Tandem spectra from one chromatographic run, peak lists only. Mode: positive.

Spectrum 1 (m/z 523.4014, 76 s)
430.1154=500
337.9283=783
300.1460=168
299.0530=455
281.1458=118
280.1199=549
279.9277=328
254.0841=1000
223.0831=125
172.9282=343

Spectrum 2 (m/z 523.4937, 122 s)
503.9544=1000
402.7402=337
353.0528=862
339.1155=621
296.7715=338
268.0862=596
254.8353=895
243.0484=431
207.0946=668
173.0219=359

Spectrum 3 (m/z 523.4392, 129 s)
506.4595=1000
504.4911=162
423.0220=428
416.0839=87
353.0839=159
335.0216=105
330.9281=281
269.1154=168
268.1729=66

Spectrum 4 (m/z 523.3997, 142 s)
466.1149=123
407.1796=231
357.8654=562
299.8348=1000
299.0485=60
242.9271=175
207.1781=503
204.7913=56
190.9279=481
151.0844=273

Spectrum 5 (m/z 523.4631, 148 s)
506.0529=605
504.1160=709
489.7388=239
464.8967=825
458.9594=1000
406.7096=288
346.8647=162
299.1152=380
241.0207=193
199.0176=161

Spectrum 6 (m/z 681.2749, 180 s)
645.8676=178
633.6469=159
628.8344=155
489.1638=135
471.5530=117
440.9282=106
395.8978=103
378.7718=223
351.8656=1000
267.8034=250

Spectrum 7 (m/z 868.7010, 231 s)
850.1171=256
834.3037=278
735.9911=284
724.3296=290
723.3073=1000
722.3678=945
721.3954=527
660.7409=265
461.9286=294
414.0888=495

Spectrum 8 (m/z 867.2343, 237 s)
865.4455=119
848.4453=118
723.3244=129
722.3665=377
721.4045=835
720.3885=1000
414.1687=131
413.0986=197
412.0606=219
394.0558=102

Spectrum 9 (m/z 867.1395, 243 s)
865.4775=88
850.5118=252
848.4932=109
723.3730=347
722.4035=1000
721.3594=493
720.4068=469
415.1042=85
414.1035=101
412.0625=181

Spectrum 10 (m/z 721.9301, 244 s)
720.3707=1000
705.3533=127
704.5135=91
704.3167=237
576.1974=113
575.2705=270
574.2848=299
479.0327=101
413.0234=95
412.1476=148

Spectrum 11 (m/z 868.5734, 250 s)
866.4326=119
852.4506=164
851.7382=53
851.4532=456
850.7734=38
850.5149=1000
723.3560=38
722.4041=47

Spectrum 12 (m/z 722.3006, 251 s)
720.3235=259
706.5065=63
706.2651=67
705.3566=382
704.5409=245
704.3731=1000
577.1937=119
576.2416=210
415.1404=81
414.1448=165

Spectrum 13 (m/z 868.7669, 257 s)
853.6436=73
853.3578=132
852.4900=473
851.4624=575
850.4727=1000
832.1815=49
786.9008=57
723.2914=67
721.3706=50
706.3878=56

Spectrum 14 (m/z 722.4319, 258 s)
720.3638=1000
706.4156=359
705.3719=337
705.1591=217
704.3625=610
703.2547=148
576.4136=200
575.2793=264
574.2008=239
412.0747=283

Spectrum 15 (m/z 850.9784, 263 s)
706.3293=285
705.6255=40
705.3579=873
704.5506=123
704.3632=1000
559.2446=48
397.1371=130
396.2881=57
396.0974=320
378.1331=56

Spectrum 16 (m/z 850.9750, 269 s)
707.3649=71
706.3556=290
705.3741=930
704.6382=116
704.3682=1000
398.0887=43
397.2255=55
397.0542=103
396.2657=55
396.1129=254

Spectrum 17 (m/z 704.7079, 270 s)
687.9000=20
561.1155=23
560.2687=103
559.2690=502
558.5814=27
558.2089=1000
397.1790=120
396.1444=404
378.1255=97
364.0951=36

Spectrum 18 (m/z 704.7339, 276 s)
661.1481=94
645.1351=86
588.2004=179
579.9602=86
560.3242=215
559.3358=460
558.4633=139
558.2405=1000
397.1053=216
396.0861=424

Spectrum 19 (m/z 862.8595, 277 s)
846.4160=293
843.1046=200
719.2839=348
718.2861=1000
717.3389=414
716.3459=351
652.7100=210
410.0869=381
392.0359=271
379.7093=169

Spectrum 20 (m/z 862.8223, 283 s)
718.3377=743
717.3192=532
716.4409=178
716.3190=903
444.0438=245
442.9982=1000
441.9423=314
409.0999=201
408.0793=498
390.0824=279

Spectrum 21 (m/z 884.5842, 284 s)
882.5061=183
867.4056=311
866.6802=134
866.3971=1000
738.4386=144
722.3487=223
704.3964=110
464.9661=151
414.0692=91
408.8733=88

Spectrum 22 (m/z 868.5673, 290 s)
866.4297=945
852.4648=193
851.4822=405
850.4836=1000
724.4464=123
723.3700=60
722.3759=202
706.3322=73
380.1636=133
378.0941=88

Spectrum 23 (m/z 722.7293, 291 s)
706.2283=45
705.3421=317
704.3350=1000
578.3705=56
577.3138=62
576.1807=119
560.2422=113
473.9124=60
414.1100=75
378.0803=85

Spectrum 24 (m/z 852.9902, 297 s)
850.7308=38
709.3667=28
708.4532=220
707.7096=37
707.4072=639
706.7419=32
706.4282=1000
560.3209=33
399.2048=106
398.1822=279

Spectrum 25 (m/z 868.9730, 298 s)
724.4260=366
723.4129=817
722.4001=818
709.3869=138
708.3102=123
707.4080=746
706.4025=1000
399.1916=423
398.1380=813
380.1676=142

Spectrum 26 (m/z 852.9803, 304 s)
709.5211=25
709.3313=31
708.3577=225
707.3950=858
706.4172=1000
399.1573=129
398.1475=263
380.1199=37

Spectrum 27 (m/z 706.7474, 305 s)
704.3611=81
562.2748=73
561.2462=407
560.2667=1000
399.1272=149
398.1377=420
381.1913=37
380.1300=70
366.1305=26

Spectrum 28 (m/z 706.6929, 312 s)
704.3931=92
702.3580=26
562.2000=61
561.2426=413
560.2867=1000
399.1433=109
398.1556=378
381.1553=32
380.1359=64
366.1412=26

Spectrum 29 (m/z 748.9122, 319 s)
689.3937=275
688.3893=544
603.3006=134
602.3161=261
589.2651=376
588.2953=1000
561.2842=193
560.2811=485
426.1568=147
398.1726=292

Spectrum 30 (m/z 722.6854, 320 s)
706.3763=161
705.3484=436
704.3431=1000
695.8345=40
638.0877=30
575.3148=54
498.5851=37
483.0844=28
398.1382=66
253.0072=40

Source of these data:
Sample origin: Fungi
Instrument: amaZon X
Preparation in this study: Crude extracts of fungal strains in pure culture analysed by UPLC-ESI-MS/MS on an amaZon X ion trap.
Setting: root endosphere isolate
Material: crude extract of pure fungal culture
Method: UPLC-ESI-MS/MS, amaZon X
Project: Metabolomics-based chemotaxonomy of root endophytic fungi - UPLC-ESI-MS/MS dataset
